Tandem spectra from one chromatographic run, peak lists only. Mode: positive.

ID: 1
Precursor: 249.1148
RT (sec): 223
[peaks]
(249.115 100)
(129.071 48)
(99.010 46)
(194.168 39)
(214.934 39)
(158.091 38)
(148.086 36)
(125.057 35)
(124.089 23)
(247.083 20)
//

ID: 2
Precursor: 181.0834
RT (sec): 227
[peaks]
(181.082 100)
(123.043 27)
(163.074 24)
(159.973 18)
(105.065 16)
(163.119 16)
(105.034 16)
(151.040 15)
(164.076 13)
(110.063 13)
(135.085 13)
(100.919 10)
//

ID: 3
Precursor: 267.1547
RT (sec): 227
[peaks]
(267.157 100)
(249.149 16)
(155.104 12)
(147.076 12)
(231.046 11)
(223.126 9)
(213.114 9)
(117.068 9)
(184.082 9)
(208.137 9)
(177.050 9)
(105.038 8)
(93.068 7)
(238.032 7)
(256.043 7)
(158.068 6)
(249.020 6)
(265.141 6)
(205.124 6)
(219.053 6)
(219.173 6)
(227.112 6)
(221.158 5)
(251.134 4)
(122.102 2)
//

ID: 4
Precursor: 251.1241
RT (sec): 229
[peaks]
(251.126 100)
(109.104 9)
(91.054 8)
(240.162 8)
(189.101 7)
(105.032 7)
(123.080 6)
(191.088 6)
(232.171 6)
(249.098 6)
(98.102 6)
(235.148 5)
(126.096 5)
(239.023 5)
(247.085 5)
(249.061 3)
//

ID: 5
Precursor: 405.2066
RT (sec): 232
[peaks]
(387.206 100)
(213.113 87)
(387.185 86)
(245.130 56)
(231.117 49)
(227.135 40)
(214.110 29)
(388.143 28)
(387.125 26)
(233.077 22)
(93.070 22)
(338.125 22)
(243.116 21)
(233.055 20)
(403.160 20)
(181.057 19)
(239.159 19)
(125.092 19)
(369.198 18)
(109.064 17)
(175.097 17)
(325.155 17)
(246.138 17)
(217.088 17)
(143.066 16)
(180.107 16)
(388.104 16)
(140.085 16)
(232.134 16)
(125.068 16)
(333.208 15)
(330.218 14)
(370.193 14)
(193.085 14)
(218.132 14)
(225.111 14)
//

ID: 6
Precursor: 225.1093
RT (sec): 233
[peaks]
(225.108 100)
(105.032 15)
(209.156 15)
(145.107 15)
(167.105 15)
(95.086 14)
(109.065 11)
(207.117 11)
(137.056 10)
(163.875 10)
(191.140 10)
(219.019 10)
//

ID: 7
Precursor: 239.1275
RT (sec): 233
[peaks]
(163.074 100)
(105.031 31)
(196.990 20)
(117.090 17)
(207.073 17)
(187.149 15)
(203.114 14)
(139.076 12)
(142.072 12)
(164.065 12)
(197.089 12)
(180.153 11)
(181.083 11)
(157.085 10)
(233.069 10)
(179.062 8)
(221.201 4)
//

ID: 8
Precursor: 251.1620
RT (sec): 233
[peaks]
(251.161 100)
(235.137 6)
(217.085 6)
(143.117 5)
(191.105 5)
(247.085 4)
(235.217 2)
//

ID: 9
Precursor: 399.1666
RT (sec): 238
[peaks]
(149.057 100)
(233.103 50)
(189.071 38)
(150.066 31)
(397.213 26)
(233.072 25)
(293.110 24)
(399.164 23)
(337.114 21)
(397.173 19)
(314.095 17)
(193.088 16)
(321.210 16)
(234.081 15)
(189.041 15)
(343.236 15)
(234.109 15)
(102.029 14)
(212.159 14)
(351.144 14)
(93.070 14)
(101.062 13)
(269.193 13)
(303.233 13)
(136.083 13)
(141.093 13)
(104.016 12)
(176.102 12)
(157.098 12)
(264.127 12)
(273.147 12)
(336.702 12)
(181.125 12)
(215.020 12)
(277.144 12)
(219.076 11)
//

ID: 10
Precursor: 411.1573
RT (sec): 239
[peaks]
(409.258 100)
(351.152 65)
(393.267 56)
(131.086 54)
(409.188 48)
(351.133 46)
(269.106 42)
(291.199 38)
(209.114 37)
(252.104 36)
(139.115 36)
(218.063 34)
(291.092 30)
(293.140 29)
(391.232 29)
(409.133 29)
(310.144 29)
(303.079 28)
(269.137 28)
(393.234 28)
(408.776 27)
(193.150 27)
(203.064 27)
(209.090 27)
(265.142 27)
(211.084 25)
(294.076 25)
(350.237 25)
(277.166 25)
(313.097 24)
(245.116 24)
(301.172 24)
(363.254 24)
(136.078 23)
(352.138 23)
(375.223 22)
//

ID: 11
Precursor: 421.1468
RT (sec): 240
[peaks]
(421.145 100)
(419.233 25)
(261.111 17)
(165.094 12)
(189.103 12)
(419.182 12)
(325.235 11)
(369.284 11)
(125.097 11)
(172.127 10)
(163.073 10)
(402.214 9)
(355.053 9)
(286.111 9)
(321.203 9)
(197.021 9)
(385.217 9)
(383.200 8)
(369.182 8)
(121.067 8)
(177.135 8)
(221.113 8)
(276.159 8)
(305.077 8)
(331.092 8)
(349.208 8)
(267.171 8)
(280.235 8)
(329.215 8)
(199.091 8)
(293.114 7)
(164.078 7)
(179.106 7)
(135.072 7)
(178.141 7)
(134.991 7)
//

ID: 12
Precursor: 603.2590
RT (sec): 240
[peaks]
(365.135 100)
(261.107 28)
(366.138 19)
(367.139 6)
//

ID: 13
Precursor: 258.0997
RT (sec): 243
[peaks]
(105.032 100)
(258.097 71)
(164.080 69)
(215.011 60)
(163.074 59)
(197.002 41)
(240.132 30)
(178.976 20)
(192.075 18)
(201.115 17)
(155.105 15)
(237.046 15)
(163.963 14)
(164.037 14)
(197.116 14)
(179.002 14)
(216.012 13)
(241.128 13)
(242.178 13)
(189.047 12)
(117.089 12)
(165.090 12)
(189.030 12)
(159.043 12)
(241.103 12)
(160.986 12)
(209.073 12)
(119.041 11)
(241.176 11)
(118.094 11)
(239.104 11)
(173.048 10)
(255.069 10)
(196.980 10)
(214.962 10)
(180.923 9)
//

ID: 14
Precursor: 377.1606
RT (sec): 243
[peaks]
(258.096 100)
(313.089 87)
(295.083 42)
(249.104 42)
(375.177 38)
(163.076 34)
(149.066 32)
(259.096 32)
(213.111 29)
(289.181 24)
(160.961 23)
(357.192 22)
(197.017 22)
(160.992 21)
(105.038 21)
(215.032 21)
(181.051 21)
(340.181 21)
(199.009 20)
(211.023 20)
(233.157 20)
(355.202 20)
(375.206 19)
(106.038 18)
(149.043 17)
(267.170 16)
(178.986 16)
(187.146 16)
(196.999 16)
(339.158 16)
(277.079 15)
(358.201 15)
(207.108 14)
(299.077 14)
(159.108 14)
(173.053 13)
//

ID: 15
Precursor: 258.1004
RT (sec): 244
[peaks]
(215.023 100)
(258.099 85)
(163.076 61)
(160.988 57)
(197.008 57)
(240.135 45)
(209.070 42)
(164.068 40)
(256.267 23)
(242.126 21)
(107.090 20)
(243.200 19)
(209.047 18)
(256.215 18)
(255.048 17)
(206.086 17)
(229.114 16)
(107.031 15)
(179.005 15)
(196.977 15)
(214.965 15)
(211.058 14)
(210.078 13)
(179.994 13)
(163.049 12)
(223.177 12)
(163.112 11)
(154.106 11)
(191.057 11)
(256.199 11)
(105.032 11)
(238.037 11)
//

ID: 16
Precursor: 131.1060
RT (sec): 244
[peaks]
(131.109 100)
(89.061 36)
(89.008 17)
//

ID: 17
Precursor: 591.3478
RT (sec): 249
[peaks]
(261.106 100)
(353.228 99)
(354.233 21)
(262.115 14)
(351.208 10)
(259.095 8)
(355.218 7)
//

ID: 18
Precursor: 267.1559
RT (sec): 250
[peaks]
(267.155 100)
(101.062 11)
(147.119 8)
(119.084 7)
(169.124 7)
(251.183 7)
(193.083 7)
(131.085 7)
(215.027 6)
(249.116 6)
(163.108 5)
(204.125 4)
(165.119 4)
//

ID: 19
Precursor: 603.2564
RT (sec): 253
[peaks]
(365.135 100)
(261.109 30)
(366.146 13)
(262.114 6)
(367.146 6)
//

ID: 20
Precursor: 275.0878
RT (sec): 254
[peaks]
(159.104 100)
(141.088 91)
(158.106 57)
(273.149 49)
(115.073 47)
(209.182 45)
(257.182 40)
(91.051 35)
(257.123 33)
(149.129 28)
(272.711 28)
(193.119 26)
(187.139 20)
//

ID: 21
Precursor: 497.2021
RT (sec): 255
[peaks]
(259.093 100)
(261.110 77)
(497.198 33)
(260.097 15)
(262.115 6)
(377.157 6)
(437.177 5)
//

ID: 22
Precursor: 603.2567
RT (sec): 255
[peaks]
(365.134 100)
(261.108 30)
(259.091 24)
(366.140 19)
(367.141 6)
(260.085 5)
//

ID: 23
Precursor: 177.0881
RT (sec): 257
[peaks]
(177.087 100)
(177.052 15)
(177.129 6)
(176.025 5)
//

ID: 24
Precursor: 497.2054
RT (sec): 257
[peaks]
(261.108 100)
(259.093 72)
(260.093 7)
(262.111 7)
(173.102 5)
(377.148 4)
(461.316 4)
//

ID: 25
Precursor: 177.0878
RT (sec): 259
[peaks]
(177.088 100)
(177.122 11)
(177.024 8)
//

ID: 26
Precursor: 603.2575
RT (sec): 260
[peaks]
(365.133 100)
(261.110 46)
(283.171 23)
(366.118 18)
(366.146 17)
(337.106 10)
(284.169 5)
(233.062 5)
(367.135 5)
(601.160 5)
(107.054 5)
(471.186 5)
(363.179 5)
(189.121 4)
(365.054 4)
//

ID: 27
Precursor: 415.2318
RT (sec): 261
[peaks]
(227.127 100)
(171.105 89)
(125.092 87)
(261.106 82)
(189.082 70)
(133.101 59)
(135.074 54)
(228.135 54)
(397.219 52)
(245.139 46)
(183.056 42)
(395.290 41)
(208.113 38)
(161.089 37)
(98.110 36)
(146.075 36)
(228.162 35)
(342.141 35)
(351.213 34)
(163.112 34)
(168.074 33)
(376.088 33)
(235.029 32)
(397.155 32)
(397.189 32)
(413.158 32)
(378.157 31)
(97.090 30)
(339.239 30)
(413.229 28)
(175.105 27)
(177.120 27)
(367.210 27)
(387.194 27)
(243.162 27)
(248.078 27)
//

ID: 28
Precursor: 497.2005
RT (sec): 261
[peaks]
(261.107 100)
(497.199 60)
(337.104 13)
(262.118 7)
(437.181 7)
(495.301 5)
(377.153 5)
(259.076 5)
(235.135 4)
(365.148 4)
(495.200 4)
//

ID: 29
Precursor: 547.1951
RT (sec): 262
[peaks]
(337.104 100)
(338.106 14)
(233.083 11)
(261.110 5)
//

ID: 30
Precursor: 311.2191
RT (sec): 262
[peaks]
(311.216 100)
(293.208 83)
(189.105 48)
(195.137 43)
(295.221 37)
(125.097 33)
(160.989 29)
(294.225 29)
(275.099 26)
(277.194 26)
(181.120 25)
(91.000 23)
(173.118 23)
(221.187 22)
(287.112 22)
(291.190 22)
(193.158 22)
(135.119 21)
(149.068 21)
(143.109 21)
(106.040 20)
(167.097 19)
(197.111 19)
(123.119 18)
(190.101 18)
(205.116 18)
(211.071 18)
(251.101 16)
(182.129 16)
(147.084 16)
(157.082 16)
(179.087 16)
(294.163 16)
(194.163 15)
(237.107 15)
(261.124 15)
//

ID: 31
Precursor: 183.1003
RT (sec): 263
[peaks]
(183.096 100)
(118.056 19)
(123.115 17)
(165.099 16)
(159.907 15)
(97.968 15)
(141.943 13)
(141.962 13)
(117.048 12)
(159.971 10)
(113.963 9)
(125.061 6)
(162.956 6)
//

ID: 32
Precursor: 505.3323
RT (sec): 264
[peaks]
(505.335 100)
(267.141 13)
(233.078 7)
(261.099 6)
(199.098 6)
(353.128 5)
(149.091 4)
(297.140 4)
(197.067 4)
(313.058 4)
(503.284 4)
(189.081 4)
(227.113 4)
(290.129 4)
(343.248 4)
(157.065 4)
(295.228 4)
(465.149 4)
(133.073 4)
(219.094 4)
(245.089 4)
(263.095 4)
(337.105 4)
(486.202 4)
(315.234 4)
(265.097 3)
(486.338 3)
(291.208 3)
(260.989 3)
(262.111 3)
(259.093 3)
(455.266 3)
(293.199 3)
(295.136 3)
(443.185 3)
(178.067 3)
//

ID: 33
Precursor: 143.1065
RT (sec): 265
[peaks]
(143.104 100)
(125.097 24)
(126.082 12)
(97.079 9)
//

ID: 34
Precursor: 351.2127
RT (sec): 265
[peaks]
(351.209 100)
(349.194 16)
(175.144 4)
(141.093 4)
(225.060 4)
(189.104 3)
(137.121 3)
(323.116 3)
(207.096 3)
(218.157 3)
(193.124 3)
(149.064 3)
(333.160 3)
(197.026 3)
(211.130 3)
(199.133 3)
(333.209 3)
(177.129 3)
(169.030 3)
(183.098 3)
(311.133 3)
(105.038 3)
(281.062 2)
(297.041 2)
(220.996 2)
(123.048 2)
(275.151 2)
(293.202 2)
(207.139 2)
(337.305 2)
(234.161 2)
(240.168 2)
(315.201 2)
(254.913 2)
(304.230 2)
(315.080 1)
//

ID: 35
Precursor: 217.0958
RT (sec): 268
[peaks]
(217.097 100)
(127.067 23)
(212.004 18)
(105.032 17)
(180.112 17)
(167.971 17)
(215.017 12)
(172.034 12)
(175.137 12)
(197.008 6)
(215.169 6)
//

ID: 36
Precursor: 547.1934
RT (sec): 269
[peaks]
(337.103 100)
(338.107 19)
(233.077 17)
(545.312 6)
(307.151 5)
(545.336 5)
(261.111 5)
(337.022 4)
//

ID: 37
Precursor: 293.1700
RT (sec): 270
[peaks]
(291.192 100)
(95.071 76)
(153.050 57)
(95.088 52)
(223.143 49)
(151.065 48)
(183.074 46)
(237.140 46)
(233.068 46)
(107.086 44)
(250.161 44)
(209.165 43)
(213.165 42)
(291.131 41)
(276.209 39)
(165.096 38)
(180.113 36)
(207.134 36)
(171.038 35)
(277.181 35)
(167.145 35)
(235.116 35)
(91.051 34)
(291.282 34)
(115.056 32)
(233.121 32)
(275.131 32)
(111.076 32)
(123.005 32)
(265.109 30)
(249.154 30)
(139.141 29)
(235.169 26)
(123.083 25)
(133.091 25)
(275.186 25)
//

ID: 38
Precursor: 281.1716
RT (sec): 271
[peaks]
(281.168 100)
(99.079 15)
(221.120 8)
(197.018 8)
(177.158 7)
(265.237 7)
(179.187 7)
(132.083 7)
(143.093 7)
(263.231 7)
(165.123 7)
(139.113 6)
(193.156 6)
(211.064 6)
(235.166 6)
(257.056 6)
(263.158 6)
(265.181 6)
(279.186 5)
(171.138 5)
(269.068 5)
(99.111 5)
(247.173 5)
(135.125 5)
(165.065 5)
(237.203 5)
(171.064 5)
(210.014 5)
(173.117 5)
(267.137 4)
(141.120 4)
(227.125 4)
(153.131 4)
(247.245 4)
(178.991 4)
(130.126 4)
//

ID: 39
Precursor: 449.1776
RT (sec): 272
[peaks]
(449.174 100)
(447.228 13)
(261.109 10)
(245.135 10)
(229.066 9)
(241.125 8)
(447.284 8)
(241.138 7)
(193.118 7)
(429.263 7)
(105.040 6)
(169.106 6)
(256.229 6)
(445.957 5)
(190.162 5)
(238.122 5)
(196.138 5)
(233.031 5)
(197.114 5)
(431.238 5)
(191.107 5)
(311.185 5)
(215.130 4)
(267.101 4)
(175.090 4)
(315.140 4)
(401.256 4)
(405.230 4)
(244.160 4)
(249.132 4)
(433.273 4)
(233.152 4)
(333.084 4)
(262.094 4)
(189.108 4)
(411.336 4)
//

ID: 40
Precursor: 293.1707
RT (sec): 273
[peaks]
(183.098 100)
(235.123 80)
(275.188 48)
(123.044 44)
(93.072 39)
(121.100 37)
(161.138 35)
(178.081 34)
(179.146 34)
(237.113 32)
(291.182 31)
(277.197 30)
(265.218 30)
(193.098 29)
(135.031 29)
(143.069 29)
(276.209 28)
(125.052 28)
(178.130 28)
(259.175 26)
(165.124 25)
(167.107 25)
(203.008 25)
(275.210 25)
(165.092 24)
(171.104 24)
(229.082 24)
(132.997 23)
(151.093 23)
(197.004 22)
(275.143 21)
(138.054 18)
(95.081 16)
(139.044 10)
(184.064 9)
(124.127 7)
//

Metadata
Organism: Homo sapiens
MS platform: maXis
Method: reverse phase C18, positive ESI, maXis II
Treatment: decomposition of donor body outdoors
Material: skin swab
Clinical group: deceased
Extract: 80% methanol
Dataset: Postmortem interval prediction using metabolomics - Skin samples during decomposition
